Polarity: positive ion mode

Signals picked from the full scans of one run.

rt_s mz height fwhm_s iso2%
931 630.617 2.5e1 8 -
931 523.507 2.1e1 4 -
931 647.650 2.0e1 3 -
931 241.896 2.0e1 2 -
931 690.690 1.7e1 4 -
931 480.462 1.6e1 9 -
931 696.645 1.2e1 5 -
931 112.978 1.1e1 5 -
931 554.566 4.7e1 3 -
931 510.508 3.7e1 3 -
931 577.555 3.2e1 3 -
931 614.573 2.2e1 4 -
931 498.514 2.1e1 3 -
931 541.565 1.9e1 5 -
931 656.627 1.9e1 11 -
931 603.584 1.6e1 3 -
931 958.654 1.3e1 9 -
932 245.888 3.5e1 6 -
932 676.677 3.1e1 9 -
932 574.534 3.1e1 6 -
932 607.613 3.0e1 8 -
932 674.674 2.8e1 4 -
932 563.549 2.8e1 6 -
932 621.621 2.5e1 4 -
932 551.537 2.3e1 5 -
932 653.677 1.8e1 6 -
932 587.537 1.8e1 4 -
932 518.473 1.7e1 7 -
932 670.629 1.7e1 3 -
932 244.891 1.6e1 4 -
932 443.342 1.6e1 3 -
932 682.637 1.5e1 5 -
932 593.592 3.3e1 3 -
932 539.541 2.8e1 13 -
932 560.531 2.6e1 5 -
932 113.968 2.4e1 8 -
932 182.194 2.0e1 7 -
932 569.599 1.8e1 6 -
932 544.508 1.5e1 7 -
932 665.679 1.4e1 2 -
